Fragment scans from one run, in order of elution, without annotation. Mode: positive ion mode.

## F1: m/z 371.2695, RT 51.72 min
M/Z: 369.2422, 363.7624, 353.7632, 345.9826, 319.9225, 319.1941, 303.9137, 292.1296, 275.1965, 267.0898, 264.2666, 253.0778, 242.9668, 232.9192, 214.9146, 210.9609, 180.9585, 162.9450, 156.1406, 147.1141, 139.0738, 136.9371
I(rel): 31, 29, 35, 30, 30, 40, 29, 32, 30, 33, 28, 29, 28, 44, 100, 29, 43, 72, 30, 38, 29, 28

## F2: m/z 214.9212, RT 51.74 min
M/Z: 214.9219, 211.1263, 191.9369, 188.9342, 186.9230, 184.9865, 181.1555, 175.1286, 174.9871, 173.0770, 172.1104, 170.9312, 170.0126, 164.9934, 158.9733, 158.9296, 153.0207, 152.0825, 151.0495, 144.0384, 140.9174, 125.9841
I(rel): 52, 25, 24, 30, 42, 24, 28, 25, 33, 29, 25, 31, 50, 28, 33, 100, 27, 26, 49, 24, 94, 57

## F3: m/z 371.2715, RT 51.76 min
M/Z: 357.2385, 349.0034, 305.1385, 303.1030, 301.1503, 298.8669, 292.0960, 269.8769, 264.2686, 243.1299, 239.1385, 232.9322, 229.9215, 221.1043, 219.0807, 214.9199, 170.9359, 162.9493, 147.1261, 133.1071, 129.0573, 119.0858
I(rel): 46, 35, 40, 35, 39, 38, 38, 35, 39, 58, 35, 50, 41, 35, 35, 100, 47, 36, 41, 39, 40, 35

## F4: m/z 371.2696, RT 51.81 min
M/Z: 332.7376, 323.0167, 307.8922, 302.6841, 301.1466, 291.9191, 267.1127, 264.2695, 254.0496, 250.9085, 235.0664, 233.9367, 230.1385, 230.0390, 214.9191, 204.1431, 185.0703, 179.1804, 170.0166, 162.9458, 153.0206, 135.0852
I(rel): 45, 49, 51, 51, 46, 47, 46, 100, 49, 51, 50, 57, 51, 45, 79, 51, 57, 45, 46, 76, 50, 46

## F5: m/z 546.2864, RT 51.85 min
M/Z: 543.4137, 504.3393, 475.1968, 461.2669, 460.2401, 459.2480, 444.8375, 441.2383, 341.3018, 341.2253, 340.2910, 339.2920, 302.0618, 266.9922, 233.0891, 214.9166, 208.0005, 201.0103, 195.0051, 176.9860, 173.0251, 154.9700
I(rel): 33, 22, 26, 35, 26, 91, 22, 28, 26, 31, 22, 86, 22, 21, 23, 32, 100, 20, 40, 24, 20, 21

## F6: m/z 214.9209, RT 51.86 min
M/Z: 214.9182, 212.9262, 200.9397, 186.9246, 182.9395, 178.0377, 177.1420, 175.9531, 175.0259, 174.9877, 172.9873, 164.9923, 162.9893, 160.0103, 159.0485, 158.9745, 158.9289, 155.8896, 149.9492, 140.9179, 134.9971, 125.9855
I(rel): 37, 50, 55, 53, 34, 32, 38, 30, 35, 52, 77, 29, 50, 31, 30, 71, 87, 35, 31, 100, 30, 66

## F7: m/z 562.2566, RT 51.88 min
M/Z: 559.4326, 532.2307, 518.6980, 499.4879, 498.4793, 476.2206, 475.2095, 473.2070, 457.1943, 420.1039, 404.8997, 399.7747, 356.9077, 346.8927, 291.2197, 288.9223, 281.9430, 226.9540, 214.9096, 207.0998, 168.1139, 125.1344
I(rel): 24, 36, 18, 18, 22, 39, 100, 21, 28, 17, 18, 17, 21, 18, 23, 43, 19, 28, 18, 17, 17, 16

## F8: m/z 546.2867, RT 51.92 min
M/Z: 461.2663, 459.2457, 457.1965, 452.8532, 441.2356, 425.0738, 394.4211, 368.9718, 365.3029, 361.2628, 341.3080, 340.2928, 339.2873, 321.8630, 216.9517, 207.9967, 207.0252, 195.0045, 189.9863, 168.8648, 165.0933, 150.9710
I(rel): 29, 98, 28, 29, 45, 28, 24, 28, 28, 27, 40, 51, 33, 24, 24, 100, 29, 32, 24, 25, 24, 25

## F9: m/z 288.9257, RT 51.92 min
M/Z: 285.0562, 268.2603, 268.0878, 257.1295, 254.1285, 246.2003, 245.9195, 243.9342, 242.0558, 233.1091, 214.9169, 213.8932, 176.8746, 170.0088, 164.9601, 159.0483, 152.9392, 151.0443, 150.9722, 100.0447, 81.0852, 68.9152
I(rel): 54, 69, 68, 54, 74, 59, 57, 64, 56, 56, 85, 55, 56, 100, 55, 66, 60, 61, 54, 54, 63, 59

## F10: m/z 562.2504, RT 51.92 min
M/Z: 521.3046, 500.3053, 476.2142, 475.2116, 475.1627, 458.2037, 424.3239, 372.6818, 345.8968, 339.1750, 332.8642, 295.0739, 288.9219, 276.2887, 267.9826, 262.2531, 220.9390, 210.9691, 192.1121, 188.9174, 173.0348, 138.0591
I(rel): 17, 17, 46, 100, 19, 32, 18, 20, 20, 22, 20, 17, 21, 18, 23, 19, 32, 24, 18, 19, 17, 17

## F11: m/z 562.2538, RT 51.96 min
M/Z: 478.3236, 478.2303, 476.2151, 475.2168, 457.2036, 408.2191, 406.7902, 396.8243, 395.4803, 354.0694, 351.1049, 333.7719, 305.2145, 303.1061, 295.1264, 289.9315, 263.0009, 242.9230, 220.9388, 214.9194, 205.0588, 155.1134
I(rel): 44, 37, 100, 87, 79, 36, 40, 36, 40, 49, 52, 38, 37, 36, 37, 42, 38, 41, 64, 39, 41, 41

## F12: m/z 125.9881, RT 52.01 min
M/Z: 124.0958, 124.0803, 124.0006, 123.0852, 122.0981, 121.0863, 99.1045
I(rel): 30, 36, 11, 41, 100, 9, 14

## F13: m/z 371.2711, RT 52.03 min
M/Z: 369.2253, 368.2096, 344.0736, 313.2012, 279.0564, 276.9081, 264.2609, 253.1553, 251.2341, 249.0799, 244.0034, 243.1283, 240.0298, 231.1446, 214.9170, 182.9749, 165.1708, 163.1448, 162.9466, 159.1191, 145.0523, 139.0145
I(rel): 56, 39, 46, 46, 40, 45, 53, 43, 39, 44, 44, 44, 41, 42, 55, 43, 42, 38, 100, 38, 38, 44

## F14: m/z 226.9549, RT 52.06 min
M/Z: 210.9590, 209.0466, 194.1353, 193.9718, 185.0083, 177.0258, 172.1027, 162.0519, 162.0209, 158.9283, 158.8258, 155.8824, 152.9347, 145.0000, 143.9976, 143.9656, 142.9563, 141.9769, 139.9584, 139.0144, 137.1265, 76.1112
I(rel): 77, 72, 70, 71, 54, 56, 54, 60, 56, 57, 57, 57, 56, 63, 100, 87, 81, 64, 58, 60, 53, 53

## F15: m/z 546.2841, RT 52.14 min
M/Z: 489.2970, 475.2066, 460.2484, 459.2478, 441.2351, 438.7853, 433.9422, 340.2906, 339.3495, 339.2915, 319.8367, 271.2431, 265.2890, 231.0201, 227.0959, 214.0010, 211.0588, 207.9997, 195.0021, 177.1658, 176.9898, 165.9296
I(rel): 25, 30, 26, 100, 33, 26, 30, 64, 30, 83, 26, 25, 25, 26, 25, 26, 27, 51, 46, 30, 46, 29

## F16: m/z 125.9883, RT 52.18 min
M/Z: 123.9981, 123.0875, 122.9353, 122.0997, 121.0915, 107.0755, 67.0105
I(rel): 55, 31, 29, 100, 53, 51, 19

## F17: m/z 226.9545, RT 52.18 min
M/Z: 212.1087, 209.0128, 208.1656, 204.1345, 195.0864, 194.9448, 184.9675, 184.0237, 182.9359, 178.1225, 176.9878, 174.0828, 172.9370, 165.0676, 143.9976, 143.9357, 141.9558, 140.9928, 137.9822, 136.0434, 131.0549, 121.0641
I(rel): 61, 42, 41, 41, 46, 46, 44, 42, 42, 54, 41, 43, 43, 41, 88, 41, 100, 41, 40, 44, 40, 48

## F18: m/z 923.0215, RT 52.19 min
M/Z: 923.0103, 826.5570, 801.9329, 789.9861, 767.5778, 718.6968, 678.9809, 677.9805, 576.8687, 565.9630, 565.6793, 516.0386, 453.9421, 434.9370, 433.9422, 321.9380, 256.1360, 252.9987, 232.9281, 227.9388, 106.9213, 88.9149
I(rel): 100, 7, 8, 41, 7, 9, 7, 21, 7, 10, 9, 7, 12, 7, 9, 11, 7, 7, 7, 7, 7, 7

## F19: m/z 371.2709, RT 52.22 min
M/Z: 369.3429, 362.2617, 321.0078, 312.3846, 309.1737, 306.0594, 282.2803, 277.1590, 276.9340, 271.2355, 268.2677, 264.2704, 253.1281, 223.0302, 222.0128, 200.7650, 197.0312, 184.8810, 179.0712, 125.0454, 121.1013, 103.0988
I(rel): 52, 100, 60, 50, 50, 59, 52, 62, 55, 54, 81, 59, 51, 66, 52, 50, 52, 47, 53, 48, 51, 48

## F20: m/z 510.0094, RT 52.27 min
M/Z: 507.3276, 479.9388, 468.7659, 443.7100, 422.8281, 414.2274, 394.6863, 388.8262, 385.9654, 344.6670, 344.4123, 343.3209, 342.8752, 342.3195, 282.8921, 235.1396, 223.0629, 219.1512, 215.0846, 198.9830, 169.0124, 135.0526
I(rel): 100, 55, 50, 58, 61, 54, 60, 56, 69, 58, 50, 52, 60, 50, 51, 55, 52, 62, 58, 66, 70, 65

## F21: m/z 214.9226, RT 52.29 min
M/Z: 214.9213, 177.0548, 174.9811, 172.9910, 170.0240, 164.9297, 162.9925, 158.9276, 155.0962, 154.0900, 149.8933, 149.0096, 148.0391, 139.8501, 139.0088, 136.9448, 136.0713, 131.0031, 130.8980, 127.0434, 127.0098, 125.9860
I(rel): 62, 56, 80, 63, 60, 55, 100, 85, 49, 65, 49, 55, 47, 48, 87, 51, 48, 93, 52, 62, 50, 99

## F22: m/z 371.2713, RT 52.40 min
M/Z: 367.1957, 362.2723, 348.6581, 332.1759, 329.2686, 317.9268, 317.1083, 301.1089, 291.0774, 283.8629, 276.9143, 268.2635, 259.2580, 257.1428, 255.9199, 255.1666, 227.0242, 214.9113, 185.8937, 184.0752, 152.0262, 137.1404
I(rel): 71, 100, 62, 78, 64, 62, 68, 64, 71, 64, 71, 87, 70, 61, 69, 62, 73, 100, 75, 66, 81, 65

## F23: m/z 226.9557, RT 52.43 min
M/Z: 221.1427, 217.0400, 191.9416, 190.9374, 183.1225, 181.9673, 166.9601, 164.0601, 163.9467, 162.9998, 161.9505, 158.9698, 156.9740, 150.9517, 145.9336, 144.9969, 143.9997, 140.0665, 128.9805, 120.9242, 115.9431, 115.0243
I(rel): 36, 36, 36, 33, 37, 37, 35, 41, 46, 47, 33, 57, 38, 31, 100, 35, 76, 35, 34, 36, 43, 37

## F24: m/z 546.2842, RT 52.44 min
M/Z: 546.2810, 542.3442, 532.2124, 530.4112, 509.0019, 498.9979, 498.4970, 490.9967, 480.9834, 480.4742, 459.2516, 446.2646, 433.4829, 424.4762, 363.2869, 361.2750, 350.8941, 339.2921, 245.1753, 207.9979, 165.9067, 144.9778
I(rel): 100, 30, 20, 22, 20, 54, 48, 19, 29, 28, 36, 22, 22, 25, 24, 25, 26, 44, 22, 76, 20, 20

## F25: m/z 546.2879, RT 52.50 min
M/Z: 463.9357, 460.2538, 459.2501, 443.1201, 441.2332, 395.9795, 379.1637, 341.3101, 340.2891, 339.2908, 321.9851, 282.0269, 256.9549, 254.0119, 208.0003, 195.0044, 191.0420, 176.9888, 155.0181, 150.9689, 136.9287, 87.9409
I(rel): 21, 51, 59, 21, 26, 19, 19, 22, 28, 100, 23, 27, 22, 22, 40, 20, 23, 32, 21, 19, 22, 23

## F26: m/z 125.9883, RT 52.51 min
M/Z: 124.0891, 123.0939, 123.0767, 122.0966, 121.0949, 116.9302
I(rel): 85, 100, 35, 48, 42, 48

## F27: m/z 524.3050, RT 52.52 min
M/Z: 412.8974, 374.9127, 352.2882, 350.2689, 348.3559, 341.3052, 340.2939, 339.2896, 323.8932, 306.2755, 285.2685, 265.9796, 265.2533, 263.2368, 181.1716, 174.0227, 173.0199, 155.0079, 143.1045, 135.1183, 131.0073, 119.9576
I(rel): 5, 4, 12, 5, 5, 11, 26, 100, 5, 4, 5, 5, 9, 5, 4, 6, 19, 13, 5, 7, 4, 4

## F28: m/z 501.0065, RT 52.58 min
M/Z: 498.3203, 475.2245, 433.2513, 422.1813, 415.1672, 379.1520, 363.2963, 361.3098, 361.2704, 331.1259, 313.2771, 311.2648, 288.9239, 264.2655, 226.9557, 220.9684, 197.0746, 192.9098, 192.0767, 171.1206, 158.9661, 133.0338
I(rel): 42, 48, 45, 43, 37, 47, 65, 40, 68, 40, 100, 36, 37, 36, 72, 38, 39, 41, 37, 38, 41, 43

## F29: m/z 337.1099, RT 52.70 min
M/Z: 335.3177, 333.2056, 318.8986, 313.9363, 310.3810, 294.9077, 287.9510, 274.9059, 272.8920, 264.0630, 258.9357, 245.7265, 243.2052, 243.0844, 242.9191, 205.0646, 205.0076, 186.9387, 184.8837, 184.0720, 163.1089, 149.0521
I(rel): 100, 70, 66, 60, 61, 100, 65, 65, 61, 64, 61, 60, 62, 60, 59, 59, 65, 79, 71, 59, 62, 64

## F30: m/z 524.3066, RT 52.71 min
M/Z: 438.7690, 353.2920, 352.2852, 341.3010, 340.2954, 339.2892, 306.2753, 301.9478, 286.0042, 265.2600, 260.0557, 247.2394, 235.1427, 176.9992, 176.0772, 173.0228, 169.1624, 155.0111, 151.1487, 135.1209, 121.1211, 121.1029
I(rel): 5, 7, 13, 13, 17, 100, 7, 5, 5, 8, 7, 7, 6, 5, 5, 27, 5, 10, 8, 7, 5, 6

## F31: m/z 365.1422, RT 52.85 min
M/Z: 365.1367, 363.1873, 363.1552, 361.6829, 361.1884, 338.9211, 327.6827, 320.8898, 300.8844, 295.9758, 293.1468, 239.1353, 239.0554, 222.1194, 196.1070, 193.2135, 158.9576, 147.1043, 145.0639, 137.1240, 127.0411, 117.1387
I(rel): 100, 55, 41, 43, 36, 64, 41, 65, 55, 37, 36, 36, 37, 39, 42, 35, 42, 36, 37, 39, 37, 35

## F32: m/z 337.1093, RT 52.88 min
M/Z: 337.1067, 335.1802, 334.2444, 333.1801, 323.3816, 318.9807, 317.1013, 294.9211, 293.1301, 290.7079, 280.1400, 274.9195, 262.9304, 253.9167, 246.1010, 244.8922, 231.9704, 212.8974, 205.2044, 186.0968, 159.0011, 150.1126
I(rel): 100, 56, 38, 46, 42, 37, 37, 60, 38, 44, 37, 38, 47, 44, 36, 43, 47, 43, 38, 39, 36, 37

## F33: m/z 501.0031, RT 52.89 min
M/Z: 476.2220, 474.7002, 462.9425, 461.2157, 420.8301, 398.8493, 392.8542, 388.8294, 371.1666, 361.3317, 327.1830, 324.9640, 313.2849, 266.0899, 264.2637, 259.9565, 241.1138, 226.9556, 199.1485, 181.0566, 158.9632, 120.9724
I(rel): 62, 69, 55, 56, 59, 60, 66, 60, 56, 81, 55, 74, 90, 58, 60, 67, 62, 89, 59, 54, 100, 54

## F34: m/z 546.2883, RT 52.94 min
M/Z: 460.2499, 459.3250, 459.2432, 442.4937, 402.8015, 397.8009, 378.8532, 365.2992, 343.9655, 339.2857, 339.2175, 329.9829, 305.1380, 284.0200, 274.9156, 236.0000, 208.0001, 173.0793, 161.9908, 131.0070, 129.0774, 120.9656
I(rel): 29, 26, 45, 20, 20, 25, 19, 32, 20, 100, 21, 25, 19, 24, 21, 21, 43, 20, 25, 23, 19, 27

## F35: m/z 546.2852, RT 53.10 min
M/Z: 467.2434, 459.2433, 441.2359, 395.9873, 380.1244, 375.2091, 360.8631, 348.9875, 341.3004, 340.2935, 339.2863, 263.0658, 208.0001, 195.0010, 189.9898, 173.0273, 168.9375, 155.0245, 136.9333, 135.1221, 119.9706, 105.9121
I(rel): 23, 81, 29, 30, 26, 25, 22, 27, 24, 21, 70, 22, 100, 34, 23, 23, 28, 28, 21, 26, 21, 22

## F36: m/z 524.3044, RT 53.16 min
M/Z: 480.4702, 353.2992, 352.2854, 340.2971, 339.2916, 337.2788, 270.0091, 266.2522, 265.2519, 184.0825, 182.1630, 178.1382, 173.0219, 155.0159, 153.1288, 151.0493, 149.1331, 146.1196, 139.1116, 136.9564, 135.1176, 121.1112
I(rel): 10, 21, 38, 24, 100, 14, 10, 16, 23, 10, 10, 10, 41, 10, 17, 11, 11, 10, 16, 10, 14, 10

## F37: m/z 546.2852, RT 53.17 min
M/Z: 546.2855, 543.3352, 527.9924, 519.8352, 510.0080, 508.0219, 499.3101, 498.9961, 498.4859, 482.8048, 480.9690, 480.4897, 451.4942, 424.9594, 413.2566, 386.4732, 365.2880, 363.2859, 339.2897, 288.9183, 207.9986, 115.9837
I(rel): 100, 24, 18, 17, 26, 17, 21, 17, 17, 26, 26, 28, 31, 18, 16, 16, 20, 25, 25, 17, 76, 17

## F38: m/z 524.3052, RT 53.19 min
M/Z: 454.9214, 426.2807, 353.3076, 352.2896, 348.7471, 342.3086, 341.2989, 340.2934, 339.2896, 338.2854, 319.2576, 278.1465, 265.2566, 223.2055, 205.2033, 178.0882, 173.0232, 168.9788, 155.0118, 136.0876, 135.1183, 123.0435
I(rel): 7, 6, 7, 15, 7, 9, 10, 21, 100, 9, 10, 7, 8, 6, 7, 6, 9, 6, 13, 7, 11, 7

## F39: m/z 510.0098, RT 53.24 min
M/Z: 507.2816, 480.4789, 450.8369, 427.8007, 423.3583, 422.8798, 392.2802, 391.9494, 387.4472, 382.2281, 374.8199, 363.8681, 339.2891, 339.1775, 325.2733, 304.0208, 288.9236, 270.0222, 222.0928, 175.2259, 174.9444, 123.1383
I(rel): 64, 68, 62, 45, 47, 43, 47, 57, 58, 54, 47, 57, 100, 51, 45, 45, 46, 43, 47, 42, 42, 49

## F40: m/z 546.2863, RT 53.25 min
M/Z: 489.4951, 482.4860, 459.2596, 451.5092, 442.5019, 442.4758, 441.3382, 433.9920, 433.4826, 424.4735, 395.4786, 374.1042, 368.9799, 363.2854, 339.2845, 324.0681, 312.9365, 282.0313, 245.0600, 208.0308, 207.9985, 115.9580
I(rel): 34, 34, 100, 32, 39, 36, 39, 31, 30, 55, 32, 32, 31, 64, 63, 44, 32, 32, 32, 49, 66, 32

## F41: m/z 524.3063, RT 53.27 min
M/Z: 479.2719, 400.0446, 386.4759, 377.4650, 371.1675, 353.2911, 352.2802, 350.2649, 346.8887, 341.3127, 340.2907, 339.2903, 338.2733, 337.2736, 277.1554, 265.2525, 187.0419, 186.0198, 173.0210, 155.0125, 133.0942, 124.0842
I(rel): 11, 15, 13, 13, 17, 16, 23, 14, 11, 19, 40, 100, 13, 19, 14, 17, 13, 12, 45, 30, 11, 17

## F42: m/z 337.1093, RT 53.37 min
M/Z: 337.1044, 335.1773, 335.1355, 333.2090, 318.9055, 317.9347, 315.7354, 313.2107, 294.9230, 292.8932, 292.1465, 284.9691, 278.9027, 277.8975, 276.1600, 271.0457, 267.1056, 257.1615, 236.9785, 233.1950, 210.1122, 184.1030
I(rel): 100, 67, 35, 41, 41, 37, 46, 35, 62, 56, 36, 35, 50, 36, 36, 35, 41, 41, 40, 35, 35, 40

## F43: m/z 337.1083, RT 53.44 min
M/Z: 337.1035, 335.2233, 335.1823, 333.1747, 317.9408, 313.2060, 298.9149, 293.1742, 290.9009, 279.1242, 276.9178, 264.2829, 259.9082, 214.9505, 210.9752, 210.9348, 181.0859, 179.8385, 171.0035, 159.1188, 140.9575, 135.0504
I(rel): 82, 53, 100, 71, 77, 61, 48, 58, 47, 51, 79, 45, 46, 56, 58, 60, 49, 59, 51, 44, 47, 45

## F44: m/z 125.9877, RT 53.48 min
M/Z: 123.0873, 122.8407, 122.0977, 121.9893, 116.9280, 74.0181
I(rel): 46, 48, 100, 35, 59, 40

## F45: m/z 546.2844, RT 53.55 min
M/Z: 546.2773, 509.0267, 508.0089, 507.4989, 499.5027, 498.9892, 498.4922, 483.4969, 481.0014, 480.4804, 459.2463, 451.9754, 442.4813, 386.9905, 376.8911, 365.3195, 363.3725, 340.2981, 208.0006, 173.0198, 166.0915, 115.9601
I(rel): 100, 30, 27, 26, 30, 31, 45, 27, 28, 27, 82, 31, 27, 38, 28, 28, 28, 32, 66, 27, 32, 37

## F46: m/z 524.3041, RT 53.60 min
M/Z: 407.0150, 368.1630, 362.2579, 352.2792, 341.2957, 340.2923, 339.2903, 306.2970, 286.8487, 268.8863, 266.2528, 265.2538, 247.2480, 221.9594, 183.9952, 173.0205, 165.1775, 163.1505, 155.0096, 153.1320, 135.1175, 123.1156
I(rel): 8, 9, 9, 25, 33, 23, 100, 9, 9, 8, 10, 31, 13, 10, 9, 14, 9, 17, 23, 9, 12, 9

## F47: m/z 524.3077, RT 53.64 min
M/Z: 451.0657, 352.2842, 351.2169, 348.3720, 340.2936, 340.1046, 339.2898, 311.1207, 290.2365, 281.1357, 263.1301, 260.0716, 247.2397, 247.2031, 231.1018, 219.1777, 173.0183, 158.9617, 155.0087, 135.1381, 131.0003, 121.1015
I(rel): 12, 37, 13, 12, 35, 16, 100, 13, 12, 13, 12, 12, 13, 12, 12, 13, 38, 12, 25, 13, 12, 12

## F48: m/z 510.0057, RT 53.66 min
M/Z: 467.1614, 449.0283, 422.8390, 411.0002, 390.3725, 386.7822, 367.8274, 356.8400, 352.8174, 346.8372, 339.2939, 338.3102, 335.2377, 333.8848, 318.9200, 292.8677, 283.0091, 268.1272, 254.1288, 193.0809, 152.0555, 142.9403
I(rel): 45, 44, 44, 40, 53, 65, 46, 49, 45, 60, 100, 45, 51, 41, 56, 40, 45, 55, 44, 51, 40, 45

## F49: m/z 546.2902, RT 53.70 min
M/Z: 544.2663, 519.0018, 510.4711, 510.0130, 508.9987, 507.4940, 502.0111, 498.4896, 482.4864, 480.9875, 480.4901, 459.2479, 451.9894, 451.4873, 431.5105, 424.4808, 363.2899, 361.2743, 291.2776, 218.9924, 207.9976, 128.0318
I(rel): 71, 52, 57, 48, 56, 49, 58, 100, 54, 57, 49, 90, 47, 85, 51, 58, 84, 60, 48, 52, 66, 51

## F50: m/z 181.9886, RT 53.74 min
M/Z: 178.9940, 177.9792, 174.9864, 166.9737, 160.9953, 158.9698, 156.9714, 153.1411, 145.9297, 144.9609, 144.0596, 143.9981, 142.9798, 141.9589, 140.9578, 140.0805, 138.9618, 128.9826, 124.0556, 120.9583, 116.9364, 53.0453
I(rel): 52, 54, 53, 56, 54, 73, 87, 52, 57, 63, 66, 54, 73, 67, 57, 53, 100, 71, 54, 85, 64, 52

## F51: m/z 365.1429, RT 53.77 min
M/Z: 345.2023, 330.3737, 327.3984, 327.0135, 324.0609, 321.9097, 321.2120, 320.8867, 315.8738, 305.8697, 301.1638, 300.8913, 298.8872, 288.8898, 287.8498, 279.1089, 262.8946, 259.8856, 257.9755, 251.9242, 223.9219, 137.1007
I(rel): 63, 60, 63, 64, 68, 76, 60, 96, 62, 85, 69, 64, 78, 60, 68, 68, 76, 74, 64, 83, 100, 71

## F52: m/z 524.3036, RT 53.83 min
M/Z: 445.7982, 386.9817, 361.7700, 352.2808, 351.3064, 342.3028, 341.3042, 340.2919, 339.3284, 339.2891, 339.1620, 329.9977, 317.2037, 312.9648, 266.2491, 208.0051, 186.0318, 158.9592, 155.0096, 151.1545, 149.1425, 144.1816
I(rel): 13, 12, 12, 47, 12, 16, 27, 30, 13, 100, 13, 12, 13, 12, 14, 12, 12, 18, 30, 12, 12, 14

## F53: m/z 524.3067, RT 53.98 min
M/Z: 507.5152, 506.2965, 499.0348, 480.9935, 480.4877, 451.5515, 451.4813, 443.2577, 443.0066, 442.4943, 419.2561, 353.2881, 352.2887, 341.3052, 340.2934, 339.2886, 338.2758, 337.2774, 265.2520, 260.0533, 173.0184, 155.0128
I(rel): 19, 15, 10, 9, 9, 9, 13, 9, 9, 11, 17, 9, 19, 11, 24, 100, 11, 11, 22, 14, 10, 14

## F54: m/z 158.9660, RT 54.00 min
M/Z: 157.0975, 156.0570, 151.0079, 141.9625, 139.0072, 138.1201, 135.0919, 134.9394, 123.9450, 122.9420, 122.0617, 120.9657, 116.9709, 116.9300, 116.1123, 113.9691, 99.8580
I(rel): 42, 41, 55, 35, 36, 37, 31, 35, 24, 13, 12, 24, 100, 24, 41, 31, 41

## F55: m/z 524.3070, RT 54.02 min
M/Z: 521.3008, 393.2852, 365.1172, 362.9282, 359.9683, 353.3218, 353.2903, 352.2882, 350.9062, 341.3111, 340.2916, 339.2893, 337.2842, 306.2865, 291.0739, 265.2558, 228.9095, 222.9025, 149.1338, 147.1260, 134.9510, 121.1017
I(rel): 12, 10, 8, 9, 8, 9, 12, 12, 9, 15, 20, 100, 9, 9, 9, 16, 10, 9, 11, 9, 8, 9

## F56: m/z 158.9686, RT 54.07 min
M/Z: 156.9613, 156.0758, 146.1075, 145.9345, 144.9513, 141.0518, 140.9810, 139.0845, 133.0841, 132.9006, 130.0688, 126.9537, 124.9898, 124.0114, 122.9514, 118.9274, 117.9838, 117.9336, 116.9775
I(rel): 26, 30, 29, 23, 32, 26, 34, 27, 37, 13, 23, 37, 18, 40, 28, 27, 14, 32, 100

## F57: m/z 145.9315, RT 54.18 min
M/Z: 135.1079, 134.0984, 133.0702, 132.0674, 126.9580, 122.9727
I(rel): 100, 79, 53, 65, 53, 47

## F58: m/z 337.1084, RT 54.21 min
M/Z: 337.1115, 335.2170, 335.1379, 317.9337, 312.9269, 299.9161, 296.9159, 294.9196, 291.0196, 279.9534, 279.1123, 277.9011, 266.1935, 264.9330, 253.8943, 252.0884, 230.9265, 229.1231, 226.9252, 224.9174, 184.0303, 122.9464
I(rel): 75, 100, 43, 46, 45, 43, 64, 93, 50, 43, 45, 56, 47, 52, 49, 50, 41, 45, 46, 41, 58, 40

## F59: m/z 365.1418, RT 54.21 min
M/Z: 365.1415, 363.2555, 363.1844, 347.2632, 328.8789, 327.0963, 325.2469, 322.9213, 320.8978, 315.8546, 305.8597, 301.0294, 290.1109, 279.8702, 267.8636, 259.9402, 235.9055, 233.0738, 225.0451, 199.1792, 193.0174, 165.0855
I(rel): 100, 20, 30, 20, 22, 24, 20, 23, 27, 25, 32, 27, 20, 22, 22, 34, 24, 22, 25, 22, 20, 36

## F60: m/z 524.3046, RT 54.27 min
M/Z: 490.8645, 446.8654, 433.9294, 419.2671, 417.8249, 416.2332, 389.8935, 374.9125, 341.2994, 340.2963, 339.2900, 338.2774, 330.9303, 296.8490, 265.2503, 242.0686, 195.0088, 184.0726, 173.0193, 165.1798, 149.1299, 135.1151
I(rel): 15, 15, 14, 14, 13, 16, 13, 13, 34, 37, 100, 13, 14, 14, 15, 13, 13, 16, 15, 13, 13, 16

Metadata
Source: Homo sapiens
Acquired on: maXis
Preparation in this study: Sputum collected in liquid nitrogen dewar; extracted with ethyl acetate and methanol; 1 hour HPLC run on maXis QTOF.
Clinical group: cystic fibrosis
Method: maXis, HPLC 1 hour
Material: sputum
Title: HPLC CF Sputa Ex v St May 2014 maxis
Accession: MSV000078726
